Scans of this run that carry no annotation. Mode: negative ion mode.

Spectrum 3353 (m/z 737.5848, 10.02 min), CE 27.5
288.293 (999), 241.218 (339), 91.977 (322), 227.202 (228), 228.205 (133), 698.259 (99), 397.735 (93), 619.784 (83), 576.507 (80), 60.979 (77), 60.932 (70), 183.789 (69), 148.892 (69)

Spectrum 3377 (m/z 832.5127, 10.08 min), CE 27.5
329.248 (999), 255.234 (350), 91.976 (319), 285.259 (278), 74.989 (168)

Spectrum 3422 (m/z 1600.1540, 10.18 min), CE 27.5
279.233 (999), 305.248 (803), 768.555 (417), 756.561 (357), 255.234 (344), 269.249 (277), 1395.208 (190), 277.219 (184), 1516.078 (178), 657.979 (173), 712.159 (155), 424.070 (145), 504.483 (139), 221.238 (124)

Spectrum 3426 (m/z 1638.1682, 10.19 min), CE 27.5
305.249 (999), 255.233 (402), 794.569 (395), 331.265 (345), 768.551 (203), 417.270 (133), 204.418 (129), 133.655 (104), 135.676 (93)

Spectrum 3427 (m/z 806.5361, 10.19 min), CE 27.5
329.249 (999), 91.978 (456), 279.233 (440), 91.971 (244), 285.260 (173), 751.069 (155), 227.822 (143), 286.775 (139), 454.531 (137), 215.996 (134), 339.924 (126), 63.944 (112), 68.944 (106)

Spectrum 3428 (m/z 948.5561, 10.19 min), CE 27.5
112.987 (999), 91.978 (665), 715.602 (222), 664.805 (186), 97.897 (181), 205.998 (179), 235.145 (173)

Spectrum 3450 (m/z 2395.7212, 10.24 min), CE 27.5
305.249 (999), 768.556 (356), 255.233 (250), 306.252 (112), 769.566 (73), 920.712 (66), 819.491 (63), 277.218 (62), 480.313 (60), 560.287 (57), 477.226 (56), 220.518 (51)

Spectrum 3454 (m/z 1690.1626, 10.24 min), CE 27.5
1605.643 (999), 755.765 (889), 1405.103 (889), 413.410 (840), 247.212 (658), 404.414 (606), 224.664 (591), 183.091 (567), 229.953 (525)

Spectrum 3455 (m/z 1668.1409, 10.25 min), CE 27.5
498.892 (999), 154.280 (687), 224.825 (668)

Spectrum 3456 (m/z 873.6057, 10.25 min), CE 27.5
89.025 (999), 291.234 (485), 283.264 (357), 91.975 (275), 241.012 (263), 305.248 (139), 419.258 (122), 152.997 (102), 64.966 (83), 118.960 (73)

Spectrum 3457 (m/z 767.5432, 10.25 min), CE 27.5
305.248 (999), 306.252 (629), 282.252 (262), 79.094 (218), 408.888 (208), 637.848 (193), 91.977 (170), 77.062 (153)

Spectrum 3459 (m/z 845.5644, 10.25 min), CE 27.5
61.988 (999), 91.975 (317), 305.250 (105), 604.513 (91), 412.724 (91), 431.146 (85), 493.061 (79), 175.820 (76), 102.058 (76), 64.050 (64)

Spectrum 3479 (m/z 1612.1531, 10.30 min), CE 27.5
305.249 (999), 255.233 (346), 306.252 (260), 768.556 (205), 769.561 (151), 480.307 (90), 256.237 (67)

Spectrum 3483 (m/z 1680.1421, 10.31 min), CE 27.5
305.250 (999), 460.102 (451), 712.827 (430), 217.102 (365), 360.104 (362), 372.550 (346), 358.459 (330), 297.001 (326), 179.249 (325), 183.089 (310), 215.726 (287), 207.651 (272), 141.288 (267), 124.332 (234)

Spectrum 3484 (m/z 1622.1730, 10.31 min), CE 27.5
305.248 (999), 303.234 (634), 778.583 (309), 255.234 (246), 768.560 (207), 429.516 (171), 509.987 (169), 343.013 (147), 122.062 (103), 135.270 (95)

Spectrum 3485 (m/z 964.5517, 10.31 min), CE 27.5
112.987 (999), 91.978 (568), 91.971 (214), 784.530 (78), 712.627 (74), 579.842 (70), 110.146 (68), 146.098 (66), 86.027 (60), 69.102 (55), 134.832 (53)

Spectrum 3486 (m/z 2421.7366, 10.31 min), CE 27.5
305.249 (999), 768.556 (329), 255.233 (167), 281.249 (165), 1869.617 (122), 769.561 (108), 1656.172 (106), 228.619 (67), 228.102 (65), 202.368 (57)

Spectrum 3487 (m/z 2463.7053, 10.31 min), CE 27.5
305.249 (999), 1764.503 (735), 914.078 (732), 768.558 (705), 441.979 (524), 480.855 (513), 687.734 (505), 307.890 (416), 248.209 (398), 263.077 (395)

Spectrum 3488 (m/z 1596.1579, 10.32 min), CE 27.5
305.249 (999), 303.234 (830), 768.554 (383), 1475.864 (301), 1221.376 (290), 255.235 (266), 316.364 (265), 704.081 (254), 362.265 (215), 261.810 (207), 318.005 (202), 258.472 (189), 183.672 (184), 168.680 (177)

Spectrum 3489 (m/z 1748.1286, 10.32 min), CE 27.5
1529.216 (999), 1472.637 (971), 342.613 (820), 736.179 (801), 653.373 (790), 176.529 (639), 168.635 (511), 193.848 (493), 132.619 (460)

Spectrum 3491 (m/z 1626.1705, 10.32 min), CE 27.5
305.250 (999), 1034.418 (514), 279.233 (477), 666.146 (432), 974.987 (425), 524.598 (415), 239.326 (337), 290.117 (297), 181.131 (291), 149.665 (248), 183.279 (240), 158.315 (224), 155.948 (220), 140.257 (210)

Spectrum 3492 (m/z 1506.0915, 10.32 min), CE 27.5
303.231 (999), 304.235 (236), 1299.699 (206), 896.842 (203), 715.089 (185), 344.294 (181), 246.499 (180), 1156.806 (178), 1297.155 (176), 144.716 (168), 108.745 (163)

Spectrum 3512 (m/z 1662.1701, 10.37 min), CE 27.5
305.249 (999), 327.233 (493), 255.234 (348), 283.269 (309), 306.252 (271), 328.237 (228), 818.573 (210), 769.554 (209), 768.551 (194), 819.576 (186), 283.242 (148), 508.341 (107), 256.238 (78), 284.270 (71)

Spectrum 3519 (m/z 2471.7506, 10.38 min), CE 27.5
305.249 (999), 1870.120 (274), 2016.247 (272), 1356.651 (261), 1904.974 (260), 327.232 (233), 961.192 (226), 447.576 (219), 587.165 (207), 284.431 (188), 267.005 (161), 172.750 (157), 322.984 (155), 180.220 (148)

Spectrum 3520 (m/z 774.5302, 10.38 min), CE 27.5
281.249 (999), 91.973 (434), 255.233 (369), 91.979 (261), 283.265 (87), 279.234 (85), 774.535 (77), 637.189 (64), 508.936 (60), 549.109 (57), 226.189 (57), 324.227 (54), 184.167 (54), 315.746 (52)

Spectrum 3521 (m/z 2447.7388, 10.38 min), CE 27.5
305.248 (999), 327.233 (312), 255.233 (295), 768.557 (283), 283.266 (227), 920.284 (217), 1828.646 (216), 1497.714 (208), 668.957 (179), 769.558 (176), 353.031 (160), 267.014 (141), 174.800 (118)

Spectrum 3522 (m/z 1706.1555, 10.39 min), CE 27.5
305.250 (999), 928.441 (886), 277.445 (832), 579.684 (759), 273.390 (682), 320.805 (682), 218.599 (679), 225.165 (564), 129.201 (525), 154.663 (476), 148.276 (473), 128.217 (439), 117.931 (432), 119.800 (367)

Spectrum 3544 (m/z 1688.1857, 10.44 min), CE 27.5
305.248 (999), 327.233 (565), 283.267 (432), 281.250 (261), 306.253 (176), 818.572 (174), 795.579 (170), 819.579 (163), 794.570 (148), 328.237 (121), 282.253 (114), 508.341 (112), 576.687 (99), 712.141 (93)

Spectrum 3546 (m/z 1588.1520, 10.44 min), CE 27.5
255.233 (999), 305.249 (964), 281.248 (635), 718.539 (310), 794.570 (228), 768.554 (214), 744.556 (180), 717.586 (126), 1282.217 (125), 1300.923 (116), 992.289 (112), 1349.087 (111), 480.312 (110), 816.910 (102)

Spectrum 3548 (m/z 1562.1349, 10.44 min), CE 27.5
255.234 (999), 305.249 (574), 768.558 (246), 718.542 (152), 1512.202 (150), 716.585 (141), 1291.777 (128), 836.313 (122), 722.885 (107), 938.316 (104), 334.015 (89), 277.217 (85), 276.198 (78), 151.147 (76)

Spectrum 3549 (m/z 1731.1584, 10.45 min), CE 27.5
587.356 (999), 352.616 (963), 737.356 (928), 651.909 (904), 459.742 (892), 453.930 (809), 189.256 (598), 205.955 (592), 125.448 (575), 124.669 (473)

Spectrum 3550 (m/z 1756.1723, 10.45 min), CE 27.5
1145.748 (999), 853.845 (839), 1141.293 (826), 416.657 (698)

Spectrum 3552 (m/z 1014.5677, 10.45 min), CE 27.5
112.987 (999), 91.976 (433), 155.183 (131), 792.938 (121), 295.154 (111), 354.282 (95), 179.972 (93), 96.976 (86), 79.045 (81)

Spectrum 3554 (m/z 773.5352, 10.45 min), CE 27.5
279.233 (999), 283.264 (386), 91.976 (287), 773.529 (100), 175.097 (71), 197.016 (66), 105.986 (65), 60.086 (49)

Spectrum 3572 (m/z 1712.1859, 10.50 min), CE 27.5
327.234 (999), 283.266 (538), 818.571 (428), 819.581 (338), 337.654 (274), 199.120 (227), 178.073 (195), 153.874 (182), 138.565 (172), 117.900 (164), 131.121 (153)

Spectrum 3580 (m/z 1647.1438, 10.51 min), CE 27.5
887.569 (999), 283.265 (245), 305.248 (240), 241.013 (216), 419.257 (162), 581.309 (110), 495.596 (103), 240.377 (94), 750.660 (90), 182.394 (76), 246.273 (75), 213.259 (72), 172.709 (64)

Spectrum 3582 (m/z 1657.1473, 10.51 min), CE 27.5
678.843 (999), 792.371 (870), 185.768 (690), 330.416 (666), 172.026 (605), 191.769 (603), 183.229 (601), 131.177 (486)

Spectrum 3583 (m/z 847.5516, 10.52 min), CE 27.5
91.975 (999), 112.987 (877), 87.009 (379), 773.659 (287), 97.073 (258), 188.871 (253), 710.303 (247), 707.192 (246), 740.024 (244), 139.145 (238), 439.426 (233)

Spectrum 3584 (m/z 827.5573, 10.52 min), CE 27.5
304.237 (999), 91.977 (959), 303.234 (854), 284.268 (346), 379.018 (266), 469.651 (254)

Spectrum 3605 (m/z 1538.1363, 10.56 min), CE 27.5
255.233 (999), 281.249 (780), 718.541 (250), 744.557 (211), 227.202 (173), 480.311 (96), 283.265 (82), 168.043 (43), 716.578 (43), 281.218 (38), 717.583 (34)

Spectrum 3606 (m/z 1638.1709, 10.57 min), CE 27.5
281.249 (999), 327.233 (470), 283.267 (373), 255.234 (343), 744.561 (248), 819.574 (223), 282.252 (212), 818.571 (155), 328.238 (151), 745.559 (117), 256.237 (91), 1071.883 (79), 284.270 (77), 1297.216 (74)

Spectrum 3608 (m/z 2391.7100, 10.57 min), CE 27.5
281.249 (999), 744.556 (498), 255.233 (350), 745.554 (189), 1713.542 (177), 753.279 (159), 762.777 (153), 397.135 (131), 273.588 (107)

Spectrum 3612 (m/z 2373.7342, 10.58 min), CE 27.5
281.249 (999), 744.554 (390), 305.249 (321), 255.232 (320), 794.576 (185), 1641.814 (181), 1475.934 (179), 1870.679 (171), 679.237 (128), 303.236 (125), 298.178 (112), 450.833 (111), 352.045 (110), 274.131 (108)

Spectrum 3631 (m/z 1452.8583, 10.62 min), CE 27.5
306.082 (999), 1452.867 (720), 1145.770 (324), 158.047 (183), 736.903 (158), 460.501 (154), 776.903 (154), 208.886 (142), 349.712 (142), 351.794 (134), 101.025 (125)

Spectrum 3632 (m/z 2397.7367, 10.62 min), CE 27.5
281.248 (999), 744.557 (435), 255.233 (250), 327.231 (229), 283.264 (227), 1541.774 (219), 675.186 (216), 1016.244 (203), 277.709 (172), 329.473 (161), 298.809 (159), 254.710 (144), 260.008 (142), 205.302 (120)

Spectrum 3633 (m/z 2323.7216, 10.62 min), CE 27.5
281.249 (999), 744.556 (461), 255.233 (305), 745.561 (94), 282.252 (78), 480.310 (65)

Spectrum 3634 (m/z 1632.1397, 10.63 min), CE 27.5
112.987 (999), 281.249 (489), 255.233 (154), 744.561 (123), 282.252 (120), 745.561 (119), 771.451 (77), 461.487 (72), 295.658 (68), 346.651 (60), 336.233 (55), 238.274 (54), 213.399 (52), 132.052 (52)

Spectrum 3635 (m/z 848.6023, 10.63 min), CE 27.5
89.025 (999), 281.249 (169), 255.233 (68)

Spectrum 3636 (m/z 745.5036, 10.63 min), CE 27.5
281.249 (999), 282.252 (737), 255.233 (376), 256.237 (235), 168.044 (57), 91.974 (40), 224.070 (33), 481.313 (30)

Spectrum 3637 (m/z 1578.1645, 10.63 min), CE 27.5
281.248 (999), 255.233 (323), 744.560 (313), 480.312 (96), 904.126 (79), 342.538 (58), 397.988 (50), 257.486 (46), 111.380 (35)

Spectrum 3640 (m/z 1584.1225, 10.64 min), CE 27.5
303.232 (999), 283.264 (492), 1563.861 (330), 830.339 (267), 633.366 (267), 304.239 (266), 1378.664 (258), 910.569 (255), 285.719 (239), 647.946 (223), 319.955 (212), 199.247 (172), 192.431 (152)

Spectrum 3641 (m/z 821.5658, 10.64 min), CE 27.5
61.988 (999), 281.250 (261), 91.974 (199), 282.252 (166), 381.347 (55), 404.345 (53), 391.797 (53), 94.073 (47)

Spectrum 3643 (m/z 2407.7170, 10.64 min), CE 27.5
887.581 (999), 1054.812 (251), 538.493 (225), 1079.193 (215), 689.481 (202), 422.852 (197), 591.886 (197), 283.261 (171), 182.130 (156), 198.103 (145), 204.809 (137)

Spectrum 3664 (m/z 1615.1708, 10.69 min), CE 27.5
281.249 (999), 305.248 (567), 1071.868 (304), 678.281 (279), 1608.035 (271), 802.924 (252), 295.383 (233), 283.266 (216), 303.232 (202), 231.376 (183), 165.175 (179)

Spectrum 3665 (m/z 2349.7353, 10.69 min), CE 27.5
281.249 (999), 744.557 (274), 255.233 (193), 770.570 (120), 282.252 (73), 745.558 (55), 480.310 (35)

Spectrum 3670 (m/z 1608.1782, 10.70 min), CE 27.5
1121.513 (999), 592.931 (934), 320.206 (900), 241.208 (789), 285.441 (762), 165.815 (727), 132.633 (577), 124.067 (554), 119.965 (509), 118.929 (467)

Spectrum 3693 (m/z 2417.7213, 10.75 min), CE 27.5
281.249 (999), 507.958 (299), 1194.749 (291), 744.557 (273), 311.393 (254), 529.885 (244), 434.525 (244), 396.620 (222), 506.951 (200), 170.096 (172), 201.345 (172)

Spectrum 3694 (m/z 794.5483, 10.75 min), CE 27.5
281.249 (999), 303.233 (659), 283.265 (423), 255.233 (341), 305.249 (161), 91.978 (114), 91.972 (85), 744.557 (85), 168.044 (77), 224.070 (67), 259.243 (47), 281.218 (45), 467.822 (45), 756.073 (43)

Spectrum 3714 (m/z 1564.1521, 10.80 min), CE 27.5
281.249 (999), 744.557 (448), 255.233 (313), 253.217 (155), 480.310 (58), 283.265 (57)

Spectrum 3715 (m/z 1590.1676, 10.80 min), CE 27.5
281.249 (999), 744.556 (194), 770.571 (168), 255.233 (131), 253.218 (63), 506.324 (41), 283.264 (38)

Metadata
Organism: Mus musculus
MS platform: Thermo Q Exactive Orbitrap
Study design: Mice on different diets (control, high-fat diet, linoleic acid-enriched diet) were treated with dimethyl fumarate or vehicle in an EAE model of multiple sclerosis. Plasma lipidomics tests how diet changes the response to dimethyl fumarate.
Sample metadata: medium: linoleic acid-enriched diet; material: blood plasma; treatment: vehicle; diet: LA; chromatography: Reversed phase; Thermo Acclaim C30 (150 x 2.1mm,3um)
Data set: Diet modulates the protective effects of dimethyl fumarate mediated by the immunometabolic neutrophil receptor HCA2 - Lipidomics
